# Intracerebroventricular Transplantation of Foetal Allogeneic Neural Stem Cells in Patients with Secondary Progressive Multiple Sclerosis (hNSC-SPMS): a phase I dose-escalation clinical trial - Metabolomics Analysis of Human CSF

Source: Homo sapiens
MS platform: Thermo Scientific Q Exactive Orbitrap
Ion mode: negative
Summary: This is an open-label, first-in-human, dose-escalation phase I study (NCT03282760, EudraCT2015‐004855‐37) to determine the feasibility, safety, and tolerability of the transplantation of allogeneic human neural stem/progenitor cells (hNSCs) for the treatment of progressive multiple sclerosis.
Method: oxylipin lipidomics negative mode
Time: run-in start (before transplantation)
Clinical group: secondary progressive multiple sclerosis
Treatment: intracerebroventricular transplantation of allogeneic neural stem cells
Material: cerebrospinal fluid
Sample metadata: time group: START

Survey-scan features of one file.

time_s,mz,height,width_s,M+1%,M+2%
47,167.833,2.6e5,7,-,-
47,154.868,2.5e5,3,-,-
47,157.862,2.3e5,3,-,-
47,198.839,1.7e5,4,-,-
47,294.815,1.3e5,8,-,-
47,584.733,1.3e5,4,-,-
47,137.891,1.3e5,3,-,-
47,151.873,1.0e5,2,-,-
47,702.648,9.5e4,3,-,-
47,700.650,8.1e4,3,-,-
47,554.574,7.5e4,3,-,-
47,612.533,7.0e4,3,-,-
47,224.996,5.3e4,4,-,-
47,380.698,5.3e4,3,-,-
47,422.679,4.3e4,3,-,-
47,176.836,3.0e5,3,-,-
47,195.050,2.9e5,11,-,-
47,262.784,2.4e5,5,-,-
47,196.842,2.2e5,4,-,-
47,526.774,1.9e5,4,-,-
47,306.762,1.1e5,5,-,-
47,644.689,1.1e5,4,-,-
47,453.784,9.8e4,5,-,-
47,583.667,9.7e4,3,-,-
47,465.753,9.6e4,3,-,-
47,524.777,9.5e4,4,-,-
47,146.045,9.2e4,4,-,-
47,320.743,8.9e4,5,-,-
47,290.088,8.5e4,4,-,-
47,322.740,8.4e4,4,-,-
47,398.695,8.0e4,4,-,-
47,438.657,7.3e4,2,-,-
47,721.148,7.2e4,4,-,-
47,496.616,6.6e4,4,-,-
47,259.023,6.4e4,5,-,-
47,366.057,6.2e4,4,-,-
47,704.645,5.3e4,4,-,-
47,308.759,5.2e4,4,-,-
47,318.746,4.9e4,3,-,-
47,338.715,4.8e4,4,-,-
47,224.819,4.8e4,3,-,-
47,362.724,4.7e4,2,-,-
47,354.771,4.7e4,4,-,-
47,506.823,4.6e4,2,-,-
47,758.609,4.6e4,3,-,-
48,264.781,1.6e5,5,-,-
48,260.787,1.5e5,5,-,-
48,252.951,1.0e5,4,-,-
48,173.842,1.0e5,3,-,-
48,528.771,1.0e5,4,-,-
48,168.831,9.4e4,6,-,-
48,170.847,7.8e4,3,-,-
48,316.888,7.3e4,3,-,-
48,457.778,7.2e4,3,-,-
48,585.664,6.4e4,3,-,-
48,762.603,5.8e4,2,-,-
48,412.729,4.8e4,3,-,-
48,198.097,2.8e5,3,-,-
48,196.096,2.4e5,3,-,-
48,147.937,2.3e5,5,-,-
48,195.524,2.0e5,4,-,-
48,148.863,1.6e5,5,-,-
48,386.878,1.4e5,4,-,-
48,200.099,1.4e5,3,-,-
48,199.508,1.2e5,3,-,-
48,525.709,1.0e5,3,-,-
48,175.839,9.8e4,3,-,-
48,586.730,9.8e4,4,-,-
48,467.749,8.1e4,3,-,-
48,336.911,5.9e4,3,-,-
48,469.746,5.6e4,3,-,-
48,529.702,5.3e4,3,-,-
48,477.763,4.1e4,4,-,-
48,173.104,3.8e4,1,-,-
48,353.858,2.6e5,5,-,-
48,410.856,1.8e5,4,-,-
48,408.859,1.8e5,5,-,-
48,468.815,1.8e5,4,-,-
48,197.515,1.7e5,3,-,-
48,166.835,1.6e5,4,-,-
48,388.875,1.2e5,5,-,-
48,397.822,1.1e5,5,-,-
48,317.856,1.1e5,6,-,-
48,395.825,1.1e5,5,-,-
48,527.705,9.6e4,4,-,-
48,197.520,9.2e4,3,-,-
48,523.711,8.1e4,3,-,-
48,412.853,7.0e4,3,-,-
48,352.783,6.8e4,4,-,-
48,582.735,6.7e4,3,-,-
48,292.828,6.6e4,5,-,-
48,640.694,5.2e4,2,-,-
48,513.739,5.1e4,3,-,-
48,236.865,4.8e4,3,-,-
48,581.670,4.2e4,3,-,-
48,271.869,3.9e4,3,-,-
48,390.872,3.8e4,3,-,-
48,409.791,3.7e4,2,-,-
49,351.861,2.9e5,5,-,-
49,277.913,1.4e5,5,-,-
49,466.818,1.3e5,4,-,-
49,171.006,1.2e5,6,-,-
49,359.849,8.2e4,5,-,-
49,149.934,8.0e4,5,-,-
49,313.889,7.6e4,4,-,-
49,470.812,7.2e4,4,-,-
49,178.858,5.5e4,4,-,-
49,417.807,5.4e4,4,-,-
49,444.836,4.2e4,2,-,-
49,156.915,3.8e4,4,-,-
49,484.789,3.0e4,2,-,-
49,431.776,2.8e4,4,-,-
49,182.906,1.3e5,5,-,-
49,337.867,1.2e5,5,-,-
49,355.855,1.0e5,4,-,-
49,455.781,9.9e4,5,-,-
49,339.863,7.3e4,4,-,-
49,373.818,7.3e4,6,-,-
49,234.869,6.5e4,6,-,-
49,419.804,5.3e4,4,-,-
49,350.786,4.4e4,4,-,-
49,233.923,3.5e4,3,-,-
49,352.898,8.5e4,5,-,-
49,293.877,7.5e4,4,-,-
49,375.814,7.2e4,5,-,-
49,184.904,7.0e4,9,-,-
49,107.906,6.2e4,4,-,-
49,330.801,4.3e4,4,-,-
49,218.852,3.9e4,1,-,-
49,297.919,3.9e4,3,-,-
49,410.743,3.9e4,2,-,-
49,238.891,3.9e4,2,-,-
49,433.773,3.3e4,4,-,-
49,214.884,3.2e4,3,-,-
49,582.806,3.0e4,4,-,-
49,344.893,3.0e4,3,-,-
49,227.165,2.9e4,3,-,-
50,315.859,1.7e5,6,-,-
50,161.849,1.5e5,4,-,-
50,237.915,1.5e5,11,-,-
50,275.957,1.4e5,8,-,-
50,163.846,1.4e5,4,-,-
50,154.918,1.2e5,5,-,-
50,181.838,1.0e5,6,-,-
50,294.824,8.1e4,4,-,-
50,251.863,6.2e4,3,-,-
50,141.867,6.2e4,5,-,-
50,253.861,5.5e4,3,-,-
50,165.843,5.2e4,3,-,-
50,212.886,4.5e4,4,-,-
50,140.011,4.5e4,13,-,-
50,373.843,4.0e4,4,-,-
50,411.817,3.8e4,3,-,-
50,185.894,3.1e4,3,-,-
50,209.833,1.4e5,4,-,-
50,129.866,1.3e5,6,-,-
50,126.873,3.7e4,3,-,-
50,259.896,2.7e4,3,-,-
50,123.877,6.9e4,6,-,-
50,161.875,5.4e4,4,-,-
50,217.865,5.2e4,3,-,-
50,143.864,4.1e4,3,-,-
50,146.930,3.2e4,4,-,-
50,288.859,3.1e4,2,-,-
50,218.874,2.7e4,2,-,-
50,220.814,2.7e4,2,-,-
51,221.842,6.2e4,6,-,-
51,198.889,2.9e4,2,-,-
51,223.831,2.9e4,3,-,-
51,280.827,2.8e4,2,-,-
51,129.878,2.4e4,2,-,-
51,173.117,2.1e4,2,-,-
51,159.878,8.0e4,4,-,-
51,128.877,3.5e4,2,-,-
51,286.862,2.9e4,2,-,-
51,296.890,2.7e4,2,-,-
51,126.880,5.4e4,3,-,-
51,199.873,5.2e4,2,-,-
51,221.834,4.3e4,4,-,-
51,585.981,3.8e4,2,-,-
51,187.873,3.7e4,2,-,-
51,189.870,3.0e4,2,-,-
51,587.978,2.8e4,2,-,-
51,201.870,2.7e4,2,-,-
51,238.932,2.6e4,2,-,-
51,399.867,2.1e4,2,-,-
52,132.966,9.2e4,2,-,-
52,159.859,6.2e4,5,-,-
52,341.929,5.9e4,2,-,-
52,134.963,2.7e4,2,-,-
52,217.952,6.8e4,2,-,-
52,223.918,3.1e4,4,-,-
53,215.886,3.0e5,4,-,-
53,151.025,2.8e5,2,-,-
53,178.920,2.4e5,3,-,-
53,457.941,2.3e5,3,-,-
53,119.034,2.2e5,7,-,-
53,103.919,2.0e5,15,-,-
53,161.961,1.9e5,39,-,-
53,187.977,1.8e5,1,-,-
53,243.062,1.7e5,2,-,-
53,435.959,1.6e5,2,-,-
53,267.074,1.6e5,1,-,-
53,133.049,1.5e5,2,-,-
53,187.022,1.4e5,3,-,-
53,279.039,1.3e5,1,-,-
53,232.976,9.3e4,1,-,-
53,405.029,7.7e4,3,-,-
53,217.883,6.9e4,8,-,-
53,341.908,6.5e4,25,-,-
53,427.011,6.4e4,2,-,-
53,116.034,6.0e4,3,-,-
53,267.945,4.5e4,2,-,-
53,286.935,4.4e4,4,-,-
53,332.961,4.1e4,5,-,-
53,524.847,3.4e4,3,-,-
53,144.958,3.3e4,2,-,-
53,413.904,3.0e5,3,11,27
53,285.073,2.8e5,2,-,-
53,129.018,2.6e5,3,-,-
53,365.136,2.4e5,2,-,-
53,303.084,2.4e5,3,-,-
53,326.089,2.4e5,2,-,-
53,203.082,2.3e5,2,-,-
53,173.009,2.2e5,3,-,-
53,130.050,2.1e5,1,-,-
53,130.086,1.9e5,2,-,-
53,347.979,1.9e5,3,-,-
53,185.993,1.9e5,2,-,-
53,240.049,1.8e5,1,-,-
53,409.011,1.8e5,1,-,-
53,203.014,1.5e5,3,-,-
53,230.013,1.5e5,2,-,-
53,289.974,1.5e5,2,-,-
53,132.867,1.5e5,15,-,-
53,242.067,1.5e5,2,-,-
53,260.078,1.5e5,1,-,-
53,124.890,1.4e5,12,-,-
53,551.149,1.4e5,2,44,-
53,213.001,1.4e5,6,-,-
53,479.923,1.4e5,3,-,-
53,160.061,1.3e5,1,-,-
53,313.053,1.3e5,1,-,-
53,325.066,1.3e5,2,-,-
53,208.983,1.2e5,3,-,-
53,101.023,1.2e5,4,-,-
53,432.985,1.2e5,2,-,-
53,202.072,1.2e5,2,-,-
53,243.968,1.2e5,2,-,-
53,325.016,1.2e5,3,-,-
53,123.901,1.1e5,60,-,-
53,303.034,1.1e5,2,-,-
53,258.997,1.0e5,3,-,-
53,471.863,1.0e5,3,-,-
53,467.959,1.0e5,2,-,-
53,171.946,9.9e4,4,-,-
53,257.077,9.4e4,2,-,-
53,134.864,9.4e4,8,-,-
53,510.852,9.3e4,13,-,-
53,201.993,9.2e4,2,-,-
53,145.966,9.1e4,27,-,-
53,180.917,8.7e4,3,-,-
53,180.066,8.6e4,3,-,-
53,207.923,8.4e4,14,-,-
53,293.055,8.2e4,1,-,-
53,269.942,8.2e4,2,-,-
53,282.060,7.8e4,2,-,-
53,205.035,7.5e4,2,-,-
53,235.974,7.4e4,3,-,-
53,144.066,7.4e4,3,-,-
53,263.009,7.1e4,3,-,-
53,381.040,6.9e4,1,-,-
53,311.956,6.8e4,3,-,-
53,155.951,6.8e4,5,-,-
53,143.951,6.7e4,4,-,-
53,353.950,6.4e4,3,-,-
53,252.980,6.4e4,3,-,-
53,371.011,6.4e4,2,-,-
53,257.900,6.3e4,8,-,-
53,276.086,6.2e4,1,-,-
53,187.990,6.1e4,1,-,-
53,537.882,5.8e4,4,-,-
53,269.088,5.7e4,2,-,-
53,117.018,5.5e4,6,-,-
53,142.050,5.5e4,4,-,-
53,363.881,5.4e4,16,-,-
53,173.962,5.3e4,2,-,-
53,481.975,5.3e4,1,-,-
53,222.030,5.3e4,2,-,-
53,237.007,5.1e4,6,-,-
53,155.045,5.0e4,19,-,-
53,258.959,4.9e4,1,-,-
53,490.944,4.6e4,1,-,-
53,488.870,4.6e4,10,-,-
53,303.989,4.6e4,2,-,-
53,432.126,4.6e4,2,-,-
53,134.046,4.5e4,111,-,-
53,448.993,4.4e4,2,-,-
53,110.024,4.3e4,71,-,-
53,114.018,4.3e4,63,-,-
53,199.022,4.1e4,3,-,-
53,269.026,3.9e4,3,-,-
53,382.975,3.6e4,2,-,-
53,169.899,3.6e4,3,-,-
53,196.072,3.5e4,6,-,-
53,302.898,3.3e4,2,-,-
53,139.016,3.1e4,4,-,-
53,369.961,2.5e5,3,-,-
53,162.995,1.7e5,3,-,-
53,125.035,1.6e5,62,-,-
53,248.978,1.5e5,5,-,-
53,227.905,1.2e5,3,-,-
53,259.999,9.8e4,3,-,-
53,154.927,9.7e4,17,-,-
53,229.902,8.7e4,3,-,-
53,316.956,8.0e4,3,-,-
53,423.933,7.7e4,9,-,-
53,327.068,7.4e4,1,-,-
53,292.943,7.3e4,2,-,-
53,326.984,6.9e4,3,-,-
53,192.936,5.8e4,3,-,-
53,173.046,5.6e4,6,-,-
53,473.860,5.3e4,3,-,-
53,204.941,5.2e4,3,-,-
53,318.953,4.6e4,2,-,-
53,260.994,4.6e4,1,-,-
53,166.949,4.3e4,3,-,-
53,206.938,4.1e4,3,-,-
53,273.013,3.9e4,2,-,-
53,525.918,3.7e4,1,-,-
53,568.811,3.5e4,3,-,-
53,217.895,3.4e4,3,-,-
53,493.845,3.2e4,2,-,-
54,139.050,9.8e4,64,-,-
54,166.061,9.7e4,24,-,-
54,154.061,9.0e4,21,-,-
54,177.022,8.4e4,3,-,-
54,178.062,7.6e4,19,-,-
54,427.920,6.8e4,3,-,-
54,198.924,5.7e4,5,-,-
54,250.976,5.3e4,4,-,-
54,322.856,5.0e4,3,-,-
54,320.859,4.2e4,3,-,-
54,262.900,4.2e4,3,-,-
54,264.898,3.9e4,2,-,-
54,151.061,3.8e4,65,-,-
54,205.017,3.3e4,3,-,-
54,177.040,2.9e4,14,-,-
54,171.027,2.0e5,11,-,-
54,127.050,1.7e5,70,-,-
54,243.085,1.5e5,4,-,-
54,181.918,1.5e5,5,-,-
54,131.035,1.1e5,3,-,-
54,180.920,7.8e4,4,-,-
54,241.921,6.9e4,5,-,-
54,183.915,6.2e4,4,-,-
54,192.917,5.7e4,12,-,-
54,195.934,5.3e4,3,-,-
54,243.918,4.3e4,5,-,-
54,287.028,4.3e4,5,-,-
54,120.898,4.2e4,8,-,-
54,136.862,4.1e4,13,-,-
54,182.916,3.5e4,3,-,-
54,337.014,3.5e4,2,-,-
54,144.966,3.5e4,8,-,-
54,176.046,4.1e4,6,-,-
54,546.829,3.5e4,6,-,-
54,282.958,3.3e4,5,-,-
54,158.035,3.2e4,6,-,-
54,191.947,3.2e4,10,-,-
54,119.060,3.0e4,3,-,-
55,136.051,2.6e5,28,-,-
55,227.054,1.3e5,3,-,-
55,149.046,7.8e4,25,-,-
55,241.069,4.0e4,1,-,-
55,168.832,3.1e4,2,-,-
55,137.046,3.0e4,4,-,-
55,134.035,2.4e5,64,-,-
55,122.035,2.3e5,23,-,-
55,163.062,1.8e5,22,-,-
55,121.040,1.7e5,66,-,-
55,164.839,1.5e5,4,-,-
55,175.062,1.2e5,20,-,-
55,172.998,1.2e5,3,-,-
55,107.024,1.1e5,65,-,-
55,137.035,1.1e5,23,-,-
55,189.078,9.9e4,31,-,-
55,119.024,9.3e4,25,-,-
55,164.046,7.4e4,7,-,-
55,113.034,6.5e4,31,-,-
55,136.891,5.6e4,6,-,-
55,216.089,4.5e4,9,-,-
55,207.088,4.5e4,62,-,-
55,183.027,4.3e4,3,-,-
55,129.878,4.1e4,10,-,-
55,138.030,4.1e4,20,-,-
55,255.085,3.5e4,3,-,-
55,181.072,3.0e4,4,-,-
56,148.051,2.9e5,64,-,-
56,134.894,1.5e5,8,-,-
